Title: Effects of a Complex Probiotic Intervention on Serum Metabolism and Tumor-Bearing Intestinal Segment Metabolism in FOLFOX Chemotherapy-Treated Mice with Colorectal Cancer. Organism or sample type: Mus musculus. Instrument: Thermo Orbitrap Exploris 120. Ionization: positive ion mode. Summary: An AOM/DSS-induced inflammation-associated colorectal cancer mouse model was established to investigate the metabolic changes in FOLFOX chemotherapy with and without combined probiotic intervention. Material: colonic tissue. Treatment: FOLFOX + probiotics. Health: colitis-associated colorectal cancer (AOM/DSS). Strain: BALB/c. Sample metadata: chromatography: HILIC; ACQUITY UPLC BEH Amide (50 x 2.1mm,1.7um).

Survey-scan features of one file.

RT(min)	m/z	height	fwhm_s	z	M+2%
3.75	135.060	3.5e5	3	-	-
3.75	172.083	3.3e5	3	-	-
3.75	155.042	3.2e5	3	-	-
3.75	317.083	3.1e5	3	-	-
3.75	374.240	2.6e5	4	-	-
3.75	269.160	2.4e5	15	-	-
3.76	367.073	2.0e6	4	-	-
3.76	189.123	1.9e6	6	-	-
3.76	361.059	1.7e6	4	1	-
3.76	401.214	1.2e6	4	-	-
3.76	302.207	1.1e6	3	-	-
3.76	549.281	1.0e6	4	1	-
3.76	317.218	9.9e5	4	1	-
3.76	375.260	8.4e5	3	-	-
3.76	373.087	5.7e5	3	-	-
3.76	318.177	4.9e5	4	-	-
3.76	365.105	4.5e5	4	-	-
3.76	400.255	4.5e5	4	-	-
3.76	312.116	4.5e5	3	-	-
3.76	214.012	4.3e5	5	-	-
3.76	88.112	4.2e5	69	-	-
3.76	361.207	2.9e5	4	-	-
3.76	339.075	2.5e5	3	-	-
3.76	381.079	2.4e5	3	-	-
3.76	255.145	2.4e5	15	-	-
3.77	578.305	3.3e6	3	1	7
3.77	389.055	1.1e6	4	-	-
3.77	383.041	8.9e5	5	-	-
3.77	207.998	7.4e5	5	-	-
3.77	257.125	4.9e5	14	-	-
3.77	371.240	4.1e5	6	-	-
3.77	377.034	3.6e5	4	-	-
3.77	405.029	3.5e5	5	-	-
3.77	395.069	3.0e5	3	-	-
3.77	421.187	2.8e5	3	-	-
3.77	402.246	2.5e5	13	-	-
3.78	243.109	9.5e5	8	-	-
3.78	214.006	7.8e5	4	-	-
3.78	157.061	7.6e5	4	-	-
3.78	134.081	7.0e5	6	-	-
3.78	480.257	5.9e5	7	1	-
3.78	181.085	5.1e5	3	-	-
3.78	444.282	4.2e5	5	-	-
3.78	446.272	3.5e5	4	-	-
3.78	345.225	3.3e5	5	-	-
3.78	229.980	3.0e5	3	-	-
3.78	158.092	2.9e5	18	-	-
3.78	399.015	2.8e5	5	-	-
3.79	246.181	3.3e6	4	1	-
3.79	284.160	1.4e6	7	1	-
3.79	221.642	1.0e6	5	2	-
3.79	172.072	4.8e5	3	-	-
3.79	201.087	4.3e5	3	-	-
3.79	186.124	3.2e5	10	-	-
3.79	328.161	3.0e5	5	-	-
3.79	303.177	2.9e5	11	-	-
3.79	407.732	2.9e5	6	2	-
3.79	404.225	2.6e5	3	-	-
3.79	357.188	2.5e5	4	-	-
3.79	258.181	2.4e5	12	-	-
3.80	276.144	1.5e6	3	-	-
3.80	203.139	1.3e6	3	-	-
3.80	346.172	9.7e5	4	1	-
3.80	288.130	8.6e5	4	-	-
3.80	447.725	7.7e5	3	-	-
3.80	159.168	6.3e5	20	-	-
3.80	347.044	5.3e5	3	-	-
3.80	247.093	5.3e5	3	-	-
3.80	249.108	4.1e5	4	-	-
3.80	369.026	3.2e5	3	-	-
3.80	269.074	3.1e5	2	-	-
3.80	84.081	3.1e5	22	-	-
3.80	353.058	2.6e5	3	-	-
3.82	355.011	3.3e6	3	-	-
3.82	134.045	2.2e6	6	-	-
3.82	178.009	2.1e6	6	-	-
3.82	357.008	1.7e6	2	-	-
3.82	376.993	1.2e6	3	-	-
3.82	359.007	1.1e6	3	-	-
3.82	369.213	4.0e5	9	-	-
3.82	332.146	3.9e5	3	-	-
3.82	161.103	2.4e5	9	-	-
3.83	314.171	1.3e6	9	1	-
3.83	602.309	1.0e6	4	1	-
3.83	176.066	5.8e5	3	-	-
3.83	333.028	4.7e5	5	-	-
3.83	252.073	4.4e5	3	-	-
3.83	193.983	3.8e5	7	-	-
3.84	174.087	2.9e6	18	-	-
3.84	357.213	1.0e6	4	1	-
3.84	740.877	4.2e5	3	2	-
3.84	387.140	3.9e5	4	-	-
3.84	473.247	3.3e5	3	-	-
3.84	178.993	3.3e5	7	-	-
3.84	231.097	3.0e5	3	-	-
3.84	249.144	2.5e5	3	-	-
3.85	162.076	1.1e6	3	-	-
3.85	231.134	1.1e6	3	-	-
3.85	417.271	7.2e5	3	-	-
3.85	199.991	7.0e5	7	-	-
3.85	403.194	3.3e5	3	-	-
3.85	302.135	3.3e5	3	-	-
3.85	579.287	3.2e5	3	-	-
3.85	215.964	2.6e5	8	-	-
3.86	331.209	2.9e6	4	1	9
3.86	146.165	2.4e6	14	1	-
3.86	258.145	1.9e6	3	-	-
3.86	430.205	1.8e6	4	1	-
3.86	89.107	1.4e6	16	-	-
3.86	220.118	1.4e6	3	-	-
3.86	303.130	9.6e5	3	-	-
3.86	91.050	7.7e5	15	-	-
3.86	107.967	4.6e5	12	-	-
3.86	615.321	3.8e5	3	-	-
3.86	389.215	3.6e5	3	-	-
3.86	487.263	3.3e5	3	-	-
3.87	172.072	1.7e6	4	-	-
3.87	219.097	1.6e6	3	-	-
3.87	235.129	5.7e5	6	-	-
3.87	589.356	4.9e5	3	-	-
3.87	222.079	3.6e5	3	-	-
3.87	402.209	2.8e5	3	-	-
3.88	276.156	3.1e6	4	1	-
3.88	72.081	2.2e6	16	-	-
3.88	270.145	8.7e5	12	1	-
3.88	266.123	7.5e5	4	-	-
3.88	157.083	6.4e5	14	-	-
3.88	247.129	6.4e5	5	-	-
3.88	288.105	4.0e5	4	-	-
3.88	417.246	3.9e5	5	-	-
3.88	370.053	3.7e5	5	-	-
3.88	330.073	3.7e5	8	-	-
3.90	348.070	2.1e6	5	1	-
3.90	272.172	1.3e6	4	1	-
3.90	446.236	7.9e5	3	-	-
3.90	413.203	4.5e5	4	-	-
3.90	129.102	4.4e5	13	-	-
3.90	128.953	3.7e5	12	-	-
3.90	256.094	3.5e5	5	1	-
3.90	392.034	2.9e5	5	-	-
3.90	302.182	2.6e5	5	-	-
3.90	496.324	2.6e5	5	-	-
3.90	328.198	2.6e5	5	-	-
3.91	83.060	2.5e6	58	1	-
3.91	436.243	8.2e5	5	2	-
3.91	235.092	7.4e5	4	-	-
3.91	375.187	4.7e5	3	-	-
3.91	181.028	4.4e5	14	-	-
3.91	449.261	3.3e5	4	2	-
3.91	144.927	3.0e5	12	-	-
3.92	276.119	1.7e6	4	-	-
3.92	165.051	1.1e6	31	-	-
3.92	128.071	1.0e6	50	-	-
3.92	388.231	8.4e5	6	1	-
3.92	598.306	7.6e5	7	2	-
3.92	316.150	5.5e5	3	-	-
3.92	206.152	4.9e5	32	-	-
3.92	347.204	4.7e5	7	1	-
3.92	217.082	3.6e5	3	-	-
3.92	302.146	3.4e5	4	-	-
3.92	191.139	2.8e5	21	-	-
3.92	346.678	2.7e5	4	-	-
3.92	249.108	2.6e5	4	-	-
3.93	343.234	7.8e5	6	1	-
3.93	350.183	5.9e5	5	-	-
3.93	389.178	4.9e5	4	-	-
3.93	298.101	4.6e5	3	-	-
3.93	221.077	4.3e5	4	-	-
3.93	272.975	4.2e5	4	-	-
3.93	474.268	3.9e5	4	-	-
3.93	334.172	3.9e5	4	-	-
3.93	218.077	3.4e5	3	-	-
3.93	381.213	2.8e5	7	-	-
3.93	140.118	2.5e5	17	-	-
3.93	255.156	2.4e5	4	-	-
3.94	285.119	3.4e6	6	-	-
3.94	249.119	2.0e6	4	1	-
3.94	290.207	1.7e6	4	1	-
3.94	342.166	1.2e6	4	1	-
3.94	417.210	9.6e5	4	-	-
3.94	545.287	7.9e5	4	1	-
3.94	338.145	6.9e5	4	1	-
3.94	231.109	6.9e5	5	-	-
3.94	331.111	5.7e5	4	-	-
3.94	355.092	5.4e5	3	-	-
3.94	272.124	4.5e5	3	-	-
3.94	309.129	4.5e5	4	-	-
3.94	457.216	3.3e5	3	-	-
3.94	302.985	3.1e5	6	-	-
3.94	369.007	2.9e5	4	-	-
3.94	347.085	2.9e5	3	-	-
3.94	530.305	2.5e5	3	-	-
3.95	343.209	1.5e6	6	1	-
3.95	447.220	1.1e6	3	1	-
3.95	300.155	8.9e5	5	1	-
3.95	391.194	4.8e5	3	-	-
3.95	345.084	4.8e5	4	-	-
3.95	210.134	3.1e5	5	-	-
3.97	262.176	1.8e6	4	-	-
3.97	430.704	1.6e6	3	2	-
3.97	203.150	1.3e6	22	-	-
3.97	303.178	1.1e6	3	-	-
3.97	271.104	9.3e5	4	-	-
3.97	110.071	8.8e5	16	-	-
3.97	122.081	7.3e5	15	-	-
3.97	306.076	6.7e5	5	-	-
3.97	427.205	6.3e5	3	-	-
3.97	140.002	5.5e5	14	-	-
3.97	302.135	5.5e5	3	-	-
3.97	286.140	5.3e5	4	-	-
3.97	549.848	5.3e5	3	2	-
3.97	373.220	5.1e5	4	-	-
3.97	349.100	4.7e5	4	-	-
3.97	1042.022	4.6e5	3	-	-
3.97	289.187	4.6e5	3	-	-
3.97	177.033	4.0e5	5	-	-
3.97	418.241	3.9e5	6	-	-
3.97	411.224	3.7e5	6	-	-
3.97	133.097	2.8e5	7	-	-
3.97	537.279	2.8e5	4	-	-
3.97	124.024	2.5e5	14	-	-
3.98	229.118	2.9e6	3	-	-
3.98	275.135	2.6e6	2	-	-
3.98	317.193	2.0e6	3	1	-
3.98	303.130	1.4e6	4	-	-
3.98	227.114	1.1e6	4	-	-
3.98	367.198	1.1e6	7	1	-
3.98	245.124	9.4e5	2	-	-
3.98	164.920	6.1e5	2	-	-
3.98	274.103	6.0e5	3	-	-
3.98	288.130	5.3e5	3	-	-
3.98	341.182	5.1e5	8	-	-
3.98	284.085	4.4e5	6	-	-
3.98	227.065	4.0e5	4	-	-
3.98	306.130	3.8e5	4	-	-
3.98	591.276	3.4e5	3	-	-
3.98	180.894	3.4e5	2	-	-
3.99	248.088	3.7e5	4	-	-
4.00	144.982	1.1e6	52	-	-
4.00	146.980	5.8e5	51	-	-
4.01	248.022	1.9e6	3	-	-
4.01	133.028	1.1e6	3	-	-
4.01	363.016	1.1e6	3	-	-
4.01	593.004	7.3e5	3	-	-
4.01	478.010	6.7e5	3	-	-
4.01	137.983	5.4e5	4	-	-
4.01	252.977	5.0e5	4	-	-
4.01	367.971	2.7e5	3	-	-
4.01	482.965	2.4e5	3	-	-
4.01	597.959	2.4e5	3	-	-
4.03	565.139	4.5e5	4	-	-
4.04	204.087	7.8e5	3	-	-
4.04	158.912	6.6e5	4	-	-
4.04	412.113	3.8e5	2	-	-
4.04	289.114	3.2e5	4	-	-
4.04	608.090	3.0e5	3	-	-
4.04	186.076	2.9e5	2	-	-
4.04	191.066	2.7e5	4	-	-
4.04	202.997	2.5e5	6	-	-
4.05	262.103	3.1e6	3	1	-
4.05	235.092	2.9e6	3	1	-
4.05	293.098	1.9e6	3	-	-
4.05	142.939	1.2e6	4	-	-
4.05	262.888	7.7e5	4	-	-
4.05	278.862	6.7e5	4	-	-
4.05	226.084	5.4e5	5	-	-
4.05	504.242	4.5e5	3	-	-
4.05	233.113	4.3e5	3	-	-
4.05	346.172	4.2e5	3	-	-
4.05	219.098	4.0e5	3	-	-
4.05	381.116	3.7e5	2	-	-
4.05	298.101	3.3e5	4	-	-
4.05	341.182	3.2e5	4	-	-
4.05	332.076	3.0e5	7	-	-
4.05	272.088	3.0e5	4	-	-
4.05	398.812	2.4e5	3	-	-
4.06	363.188	3.2e6	3	1	-
4.06	130.050	2.8e6	10	1	-
4.06	148.060	2.5e6	10	1	13
4.06	174.087	2.1e6	26	-	-
4.06	116.070	1.9e6	34	1	-
4.06	308.091	1.8e6	36	1	5
4.06	154.074	1.3e6	8	-	-
4.06	300.203	1.1e6	6	1	-
4.06	414.246	1.1e6	4	1	-
4.06	120.065	1.1e6	19	-	-
4.06	177.123	9.6e5	19	1	-
4.06	397.208	9.6e5	4	1	-
4.06	418.205	8.9e5	3	1	-
4.06	411.745	7.5e5	6	2	-
4.06	404.168	6.4e5	3	-	-
4.06	84.044	5.8e5	18	-	-
4.06	261.119	5.4e5	3	-	-
4.06	433.205	5.0e5	3	-	-
4.06	164.920	5.0e5	4	-	-
4.06	278.160	4.7e5	3	-	-
4.06	166.086	3.4e5	56	-	-
4.06	180.894	2.7e5	4	-	-
4.06	391.193	2.7e5	3	-	-
4.07	348.071	3.2e6	6	1	-
4.07	430.193	1.2e6	3	-	-
4.07	203.103	1.2e6	3	-	-
4.07	221.113	8.6e5	3	-	-
4.07	351.159	7.7e5	6	1	-
4.07	91.050	5.2e5	17	-	-
4.07	388.231	4.7e5	6	-	-
4.07	241.031	4.3e5	21	-	-
4.07	176.103	3.8e5	6	-	-
4.07	332.157	3.8e5	4	-	-
4.07	1008.010	3.3e5	3	-	-
4.07	157.083	3.1e5	9	-	-
4.07	70.065	2.9e5	18	-	-
4.08	246.156	3.0e6	6	1	-
4.08	170.092	2.6e6	23	-	-
4.08	292.114	1.0e6	3	-	-
4.08	285.119	8.4e5	8	-	-
4.08	359.156	8.0e5	3	-	-
4.08	335.074	6.3e5	3	-	-
4.08	359.204	6.0e5	8	-	-
4.08	276.167	5.2e5	7	-	-
4.08	418.242	4.5e5	5	-	-
4.08	271.104	4.3e5	8	-	-
4.08	432.222	4.3e5	3	-	-
4.08	126.102	3.6e5	26	-	-
4.08	213.098	3.5e5	18	-	-
4.08	387.200	3.0e5	3	-	-
4.08	329.157	3.0e5	4	-	-
4.08	587.315	3.0e5	3	-	-
4.08	319.198	2.9e5	4	-	-
4.08	415.194	2.7e5	3	-	-
4.08	284.135	2.5e5	17	-	-
4.08	370.053	2.4e5	5	-	-
4.08	373.220	2.4e5	6	-	-
4.10	324.059	2.9e6	5	1	-
4.10	247.129	1.8e6	6	1	-
4.10	112.087	1.4e6	15	1	-
4.10	346.041	1.3e6	5	1	-
4.10	416.251	6.9e5	4	-	-
4.10	214.969	3.9e5	5	-	-
4.10	362.015	3.6e5	5	-	-
4.10	430.242	2.4e5	8	-	-
4.11	319.114	2.3e6	3	-	-
4.11	341.096	2.1e6	3	-	-
4.11	405.198	1.9e6	3	-	-
4.11	357.070	1.2e6	3	-	-
4.11	112.050	4.8e5	11	-	-
4.11	398.203	2.6e5	4	-	-
4.11	432.702	2.4e5	3	-	-
4.12	250.645	1.9e6	3	2	-
4.12	416.226	1.3e6	5	1	-
4.12	633.332	4.9e5	5	1	-
4.12	361.183	4.0e5	5	-	-
4.12	333.188	3.5e5	6	-	-
4.12	500.284	3.0e5	4	-	-
4.12	492.242	2.7e5	3	-	-
4.13	317.193	2.9e6	5	1	-
4.13	180.088	1.6e6	3	-	-
4.13	289.187	7.8e5	4	-	-
4.13	626.308	7.6e5	3	2	-
4.13	246.108	6.9e5	3	-	-
4.13	673.352	3.7e5	3	-	-
4.13	460.252	2.8e5	6	-	-
4.13	438.235	2.4e5	7	-	-
4.14	212.043	2.5e6	3	-	-
4.14	248.160	1.1e6	10	1	-
4.14	475.263	9.6e5	3	1	-
4.14	345.213	9.6e5	7	1	-
4.14	568.140	9.2e5	4	1	-
4.14	233.113	4.2e5	3	-	-
4.14	238.135	3.1e5	3	-	-
4.14	428.262	2.9e5	7	-	-
4.14	517.237	2.9e5	3	-	-
4.14	216.014	2.4e5	3	-	-
4.15	313.064	3.1e6	3	-	-
4.15	315.080	2.1e6	3	-	-
4.15	262.151	1.9e6	9	1	-
4.15	291.082	1.8e6	2	-	-
4.15	563.230	1.6e6	3	1	-
4.15	329.038	1.6e6	2	-	-
4.15	584.159	1.4e6	3	1	-
4.15	546.203	1.3e6	3	1	-
4.15	134.045	8.9e5	3	-	-
4.15	338.145	6.0e5	9	-	-
4.15	293.098	5.2e5	3	-	-
4.15	375.199	4.4e5	3	-	-
4.15	274.990	4.4e5	9	-	-
4.15	273.119	2.7e5	6	-	-
4.15	386.750	2.6e5	3	-	-
4.15	495.779	2.4e5	4	2	-
4.16	489.115	1.0e6	3	-	-
4.16	364.066	4.3e5	5	-	-
4.16	270.169	3.5e5	7	-	-
4.18	322.071	2.3e6	3	1	-
4.18	174.135	1.2e6	6	1	-
4.18	339.097	7.8e5	3	-	-
4.18	361.079	5.9e5	3	-	-
4.18	404.226	5.7e5	9	1	-
4.18	159.168	3.8e5	20	-	-
4.18	290.964	2.7e5	9	-	-
4.18	342.166	2.4e5	4	-	-
